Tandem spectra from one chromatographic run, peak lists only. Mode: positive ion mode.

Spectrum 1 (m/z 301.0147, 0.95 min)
157.0832;6 / 158.0853;3 / 185.0809;9 / 186.0883;17 / 204.0332;4 / 221.0574;100 / 222.0597;16 / 223.0534;14 / 299.1458;3 / 301.0152;12

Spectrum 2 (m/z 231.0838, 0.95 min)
113.0560;44 / 127.0733;36 / 166.0131;27 / 187.0458;34 / 188.1218;79 / 191.0744;45 / 192.0091;33 / 195.0486;30 / 207.0536;22 / 231.0812;100

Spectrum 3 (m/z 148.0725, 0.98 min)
84.0418;30 / 95.0468;23 / 102.9644;38 / 105.0313;79 / 116.9562;18 / 119.9498;21 / 130.0061;29 / 133.9594;33 / 146.0646;28 / 148.0694;100

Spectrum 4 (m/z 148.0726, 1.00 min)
105.0317;93 / 109.0265;25 / 113.0161;45 / 116.0378;46 / 127.0432;51 / 129.0517;25 / 146.0291;49 / 148.0729;100

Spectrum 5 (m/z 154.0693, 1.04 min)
96.0288;24 / 97.0610;22 / 105.0344;100 / 114.0405;100 / 130.9999;28 / 133.0476;21 / 133.0687;23 / 134.0538;33 / 142.0730;72 / 146.8323;35

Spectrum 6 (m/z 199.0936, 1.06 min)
91.0504;10 / 111.0479;9 / 112.0510;9 / 133.0750;8 / 136.0537;10 / 139.0618;8 / 140.0423;11 / 163.0198;8 / 181.0885;11 / 199.0908;100

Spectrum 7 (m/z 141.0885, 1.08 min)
89.9354;4 / 90.9421;5 / 95.0449;5 / 97.0597;100 / 98.0666;10 / 100.0787;6 / 108.0448;8 / 125.0896;5 / 130.0251;5 / 141.0887;30

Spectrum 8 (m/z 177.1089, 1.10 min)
81.0708;3 / 97.0580;10 / 99.0346;3 / 124.0866;3 / 141.0654;5 / 141.0886;100 / 142.0712;3 / 142.0929;6 / 159.0999;12 / 174.0677;3

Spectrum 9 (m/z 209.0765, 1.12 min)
133.0394;27 / 141.0661;31 / 143.9917;34 / 149.0581;100 / 150.0714;26 / 151.1073;17 / 175.0845;24 / 181.0454;21 / 181.1222;21

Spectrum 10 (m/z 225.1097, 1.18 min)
105.0302;5 / 106.0361;5 / 113.9569;5 / 139.0325;7 / 149.0137;5 / 186.0544;5 / 200.9548;7 / 206.0766;9 / 207.0672;7 / 225.1084;100

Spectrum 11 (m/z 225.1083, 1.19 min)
138.0907;5 / 159.0395;10 / 159.9652;7 / 162.0902;6 / 175.0236;6 / 184.1045;5 / 206.0760;24 / 209.0805;6 / 209.1533;7 / 225.1093;100

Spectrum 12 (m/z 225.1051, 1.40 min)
101.0443;46 / 111.0808;47 / 135.0767;100 / 139.0344;47 / 149.0177;54 / 153.0528;51 / 170.0524;64 / 180.1302;54 / 182.9810;51 / 202.9982;59

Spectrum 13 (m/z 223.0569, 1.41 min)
105.0275;32 / 153.0156;26 / 155.0658;27 / 180.0894;33 / 182.9445;27 / 186.0933;80 / 187.0863;38 / 204.0600;29 / 221.0632;27 / 223.0573;100

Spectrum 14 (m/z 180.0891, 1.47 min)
125.0908;12 / 126.0978;6 / 143.1019;9 / 144.0575;6 / 151.0670;6 / 157.9804;9 / 161.0581;6 / 162.0781;22 / 171.0840;100 / 180.0886;96

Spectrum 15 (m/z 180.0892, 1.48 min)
125.0909;3 / 135.0467;2 / 143.1032;7 / 144.0577;4 / 154.0689;2 / 162.0799;5 / 166.0771;2 / 168.0888;2 / 171.0837;100 / 180.0887;75

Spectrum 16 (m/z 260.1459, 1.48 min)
125.0945;4 / 143.1035;17 / 144.0616;4 / 162.0775;6 / 171.0850;47 / 180.0883;100 / 181.0888;3 / 199.0658;5 / 217.0711;7 / 243.0305;6

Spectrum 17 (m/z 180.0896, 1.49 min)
83.0443;2 / 125.0932;2 / 143.1049;5 / 151.0707;4 / 162.0793;2 / 168.0932;2 / 171.0838;100 / 172.0835;2 / 173.0485;2 / 180.0897;59

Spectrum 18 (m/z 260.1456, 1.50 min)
125.0938;7 / 143.1033;22 / 162.0804;5 / 171.0834;42 / 180.0894;100 / 181.0930;10 / 199.0594;4 / 215.0338;3 / 217.0729;14 / 243.0271;7

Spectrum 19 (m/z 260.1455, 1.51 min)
85.0597;2 / 125.0933;3 / 143.1038;12 / 162.0786;4 / 171.0840;42 / 180.0891;100 / 181.0916;5 / 182.0847;2 / 199.0641;5 / 217.0738;6

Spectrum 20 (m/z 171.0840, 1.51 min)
105.0275;8 / 125.0858;6 / 137.0503;6 / 148.0187;6 / 152.0439;14 / 153.0633;8 / 153.0901;5 / 162.0811;14 / 164.9978;8 / 171.0845;100

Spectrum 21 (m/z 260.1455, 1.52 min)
125.0945;4 / 143.1032;15 / 162.0823;5 / 171.0837;35 / 180.0889;100 / 181.0916;3 / 199.0622;4 / 217.0727;6 / 218.0744;2 / 243.0275;3

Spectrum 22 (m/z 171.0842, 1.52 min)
84.9534;6 / 120.9784;6 / 125.0969;7 / 143.0379;7 / 143.0557;6 / 143.1134;7 / 144.0593;22 / 150.0095;7 / 162.0835;15 / 171.0829;100

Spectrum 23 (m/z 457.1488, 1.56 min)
207.0314;8 / 248.0972;8 / 269.0616;9 / 279.0279;9 / 297.0391;99 / 299.0371;8 / 315.0472;100 / 341.1558;9 / 408.6650;8 / 457.1459;20

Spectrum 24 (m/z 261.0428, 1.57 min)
125.0933;10 / 143.1029;24 / 144.1089;4 / 162.0813;6 / 171.0846;65 / 180.0888;100 / 199.0613;3 / 215.0340;5 / 217.0750;8 / 235.0852;6

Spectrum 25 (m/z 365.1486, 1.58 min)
125.0930;26 / 175.9917;31 / 177.0535;46 / 183.0982;100 / 189.0635;29 / 275.0722;29 / 309.0869;27 / 309.1739;32 / 334.9362;29 / 362.9843;37

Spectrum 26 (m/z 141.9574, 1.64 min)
85.0574;29 / 90.9471;25 / 97.0969;92 / 107.0817;100 / 107.9472;23 / 113.9620;39 / 118.0429;78 / 125.0949;89 / 127.0551;46 / 139.0556;41

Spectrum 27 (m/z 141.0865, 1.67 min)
90.9427;8 / 96.9655;7 / 97.0601;57 / 106.9377;9 / 113.0503;7 / 118.0420;13 / 125.0883;7 / 126.0351;7 / 127.0479;13 / 141.0881;100

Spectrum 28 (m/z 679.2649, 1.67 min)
270.0164;8 / 337.1022;81 / 338.0919;7 / 365.1358;100 / 366.1368;14 / 464.9290;8 / 481.1120;7 / 488.9502;8 / 534.8545;7 / 591.2368;7

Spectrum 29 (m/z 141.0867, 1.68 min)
97.0600;43 / 97.0978;6 / 109.0346;15 / 118.0448;18 / 124.0804;4 / 125.0938;13 / 127.0481;15 / 128.0515;6 / 130.0533;7 / 141.0864;100

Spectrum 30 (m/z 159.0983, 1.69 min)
97.0613;24 / 99.0378;7 / 119.0510;8 / 123.0778;10 / 128.9442;8 / 135.9404;7 / 141.0901;100 / 146.9650;9 / 153.9383;7 / 159.1001;10

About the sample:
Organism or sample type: Homo sapiens
MS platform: maXis
Run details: material: skin; clinical group: healthy
Dataset: DrugMetabolism
